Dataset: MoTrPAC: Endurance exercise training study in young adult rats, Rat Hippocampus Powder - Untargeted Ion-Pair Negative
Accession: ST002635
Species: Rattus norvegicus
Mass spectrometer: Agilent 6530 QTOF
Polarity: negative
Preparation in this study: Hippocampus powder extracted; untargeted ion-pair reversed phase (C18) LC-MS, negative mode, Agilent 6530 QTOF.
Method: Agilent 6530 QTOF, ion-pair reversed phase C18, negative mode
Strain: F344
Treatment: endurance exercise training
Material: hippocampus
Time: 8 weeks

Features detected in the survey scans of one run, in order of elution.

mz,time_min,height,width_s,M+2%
592.936,6.75,1.1e3,7,-
1038.949,6.77,3.6e3,9,-
752.995,6.77,3.2e3,8,-
940.974,6.77,2.6e3,7,-
1119.002,6.77,2.3e3,5,-
844.955,6.77,2.2e3,8,-
946.989,6.77,2.2e3,7,-
1044.966,6.77,2.1e3,8,-
350.978,6.77,2.0e3,11,-
484.959,6.78,3.0e3,10,-
574.965,6.78,1.9e3,7,-
848.111,6.78,1.9e3,4,-
948.951,6.78,1.8e3,10,-
485.012,6.78,1.8e3,6,-
1134.971,6.78,1.5e3,5,-
507.000,6.78,1.4e3,6,-
829.991,6.78,1.2e3,9,-
964.915,6.78,1.1e3,10,-
654.116,6.80,3.0e3,5,-
446.098,6.80,2.0e3,5,-
96.970,6.80,1.8e3,11,-
635.996,6.80,1.1e3,8,-
921.099,6.82,1.4e3,12,-
994.979,6.83,4.3e3,9,-
1153.033,6.83,2.8e3,6,-
986.035,6.83,2.6e3,8,-
942.932,6.83,2.3e3,11,-
1179.080,6.83,2.1e3,6,-
1083.995,6.83,1.8e3,8,-
997.989,6.85,4.7e3,8,-
1114.062,6.85,4.3e3,6,-
567.020,6.85,3.0e3,11,-
748.969,6.85,3.0e3,6,-
1172.093,6.85,2.7e3,6,-
982.021,6.85,2.5e3,10,-
1189.570,6.85,2.3e3,6,-
1055.072,6.85,2.1e3,4,-
1182.579,6.85,1.8e3,6,-
665.972,6.85,1.6e3,6,-
1104.072,6.85,1.5e3,7,-
738.924,6.85,1.5e3,6,-
755.984,6.85,1.1e3,6,-
670.970,6.87,4.9e3,6,-
1123.099,6.87,3.9e3,7,-
143.024,6.87,3.9e3,6,-
1040.037,6.87,3.8e3,6,-
1170.599,6.87,3.6e3,6,-
1084.604,6.87,2.8e3,6,-
1133.583,6.87,2.6e3,6,-
920.099,6.87,2.5e3,6,-
1063.017,6.87,2.4e3,6,-
740.924,6.87,2.2e3,6,-
1092.585,6.87,2.1e3,6,-
128.016,6.87,2.0e3,6,-
690.951,6.87,1.5e3,6,-
666.976,6.87,1.4e3,9,-
1018.066,6.87,1.4e3,6,-
361.939,6.87,1.2e3,6,-
829.136,6.90,5.1e3,8,-
671.076,6.90,4.8e3,8,-
166.019,6.90,4.7e3,6,-
998.146,6.90,4.0e3,7,-
670.078,6.90,3.2e3,10,-
941.130,6.90,3.0e3,8,-
1054.219,6.90,2.4e3,6,-
1141.273,6.90,2.2e3,6,-
667.081,6.90,2.0e3,6,-
314.063,6.90,1.7e3,6,-
621.149,6.90,1.7e3,8,-
190.990,6.92,5.0e3,6,-
943.079,6.92,3.7e3,7,-
1075.116,6.92,3.0e3,7,-
1085.103,6.92,2.9e3,6,-
1037.037,6.92,2.9e3,6,-
288.021,6.92,2.7e3,6,-
273.049,6.92,2.6e3,6,-
1041.040,6.92,1.8e3,6,-
936.049,6.92,1.6e3,6,-
1095.950,6.92,1.5e3,6,-
1180.080,6.92,1.2e3,6,-
747.135,6.95,5.3e3,8,-
476.076,6.95,5.2e3,8,-
1062.185,6.95,3.9e3,7,-
875.090,6.95,3.0e3,7,-
734.122,6.95,2.9e3,8,-
612.065,6.95,2.9e3,9,-
1070.183,6.95,2.8e3,7,-
999.147,6.95,2.6e3,8,-
982.174,6.95,2.4e3,7,-
300.049,6.95,2.1e3,8,-
639.144,6.95,2.0e3,6,-
803.055,6.95,1.9e3,9,-
1002.152,6.95,1.8e3,8,-
986.188,6.95,1.8e3,8,-
667.132,6.95,1.8e3,8,-
407.006,6.95,1.6e3,7,-
475.985,6.95,1.6e3,9,-
1132.123,6.95,1.6e3,7,-
361.998,6.95,1.3e3,9,-
674.088,6.95,1.3e3,8,-
935.110,6.95,1.3e3,6,-
1096.125,6.95,1.2e3,7,-
552.044,6.97,5.1e3,9,-
867.094,6.97,5.1e3,9,23
448.111,6.97,3.2e3,5,-
1098.181,6.97,3.1e3,4,-
1092.169,6.97,2.8e3,8,-
629.115,6.97,2.8e3,9,-
1188.195,6.97,2.5e3,7,-
753.180,6.97,2.2e3,8,-
473.989,6.97,2.1e3,9,-
1174.175,6.97,2.0e3,8,-
861.075,6.97,1.9e3,5,-
936.200,6.97,1.7e3,7,-
316.098,6.97,1.6e3,9,-
1059.180,6.97,1.6e3,8,-
957.094,6.97,1.5e3,8,-
979.085,6.97,1.5e3,8,-
617.179,6.97,1.3e3,4,-
650.019,6.97,1.3e3,5,-
665.986,6.97,1.3e3,7,-
1110.139,6.97,1.3e3,7,-
963.112,6.97,1.2e3,5,-
456.018,6.98,4.8e3,9,-
903.092,6.98,4.3e3,8,-
446.099,6.98,3.9e3,10,-
680.001,6.98,3.5e3,8,-
1015.088,6.98,3.5e3,9,-
755.101,6.98,3.3e3,9,-
749.088,6.98,3.2e3,4,-
1001.068,6.98,3.0e3,5,-
538.026,6.98,2.9e3,9,-
785.083,6.98,2.8e3,8,-
1031.052,6.98,2.8e3,6,-
730.112,6.98,2.6e3,10,-
596.905,6.98,1.9e3,9,-
178.885,6.98,1.9e3,16,-
919.059,6.98,1.8e3,6,-
887.142,6.98,1.8e3,5,-
1009.064,6.98,1.7e3,6,-
1114.147,6.98,1.5e3,4,-
719.956,6.98,1.5e3,6,-
634.046,6.98,1.4e3,12,-
611.145,6.98,1.4e3,36,-
937.031,6.98,1.3e3,5,-
1113.060,6.98,1.2e3,7,-
558.078,7.00,5.3e3,7,-
672.003,7.00,3.5e3,7,-
819.995,7.00,3.3e3,6,-
589.992,7.00,3.2e3,7,-
356.953,7.00,3.0e3,8,-
560.009,7.00,2.5e3,8,-
865.160,7.00,2.5e3,6,-
813.976,7.00,2.4e3,6,-
805.979,7.00,2.2e3,7,-
791.098,7.00,2.2e3,6,-
1143.039,7.00,1.9e3,5,-
883.059,7.00,1.7e3,5,-
947.950,7.00,1.6e3,7,-
1037.067,7.00,1.6e3,4,-
304.982,7.00,1.6e3,9,-
498.056,7.00,1.5e3,11,-
889.077,7.00,1.5e3,7,-
917.972,7.00,1.4e3,6,-
1133.111,7.00,1.3e3,5,-
995.055,7.00,1.3e3,4,-
1135.041,7.00,1.2e3,6,-
864.081,7.00,1.2e3,5,-
993.110,7.00,1.2e3,5,-
628.030,7.00,1.1e3,12,-
210.911,7.02,3.1e3,16,-
1031.989,7.02,2.9e3,14,-
708.002,7.02,2.9e3,6,-
378.937,7.02,2.9e3,10,-
78.960,7.02,2.6e3,16,-
484.912,7.02,2.1e3,7,-
596.011,7.02,2.0e3,7,-
692.054,7.02,2.0e3,7,-
799.961,7.02,1.7e3,7,-
953.977,7.02,1.7e3,8,-
835.961,7.02,1.6e3,7,-
933.935,7.02,1.5e3,8,-
416.973,7.02,1.5e3,8,-
931.997,7.02,1.3e3,5,-
841.975,7.02,1.2e3,9,-
372.917,7.02,1.2e3,9,-
244.960,7.03,4.5e3,9,-
110.986,7.03,4.1e3,17,-
490.930,7.03,2.9e3,8,-
701.984,7.03,2.4e3,7,-
618.885,7.03,2.2e3,6,-
506.895,7.03,2.2e3,9,-
222.979,7.03,2.1e3,12,-
341.005,7.03,1.9e3,10,-
602.931,7.03,1.6e3,7,-
730.877,7.03,1.5e3,7,-
938.024,7.03,1.4e3,9,-
1067.908,7.03,1.3e3,5,-
342.935,7.03,1.3e3,8,-
550.950,7.03,1.3e3,6,-
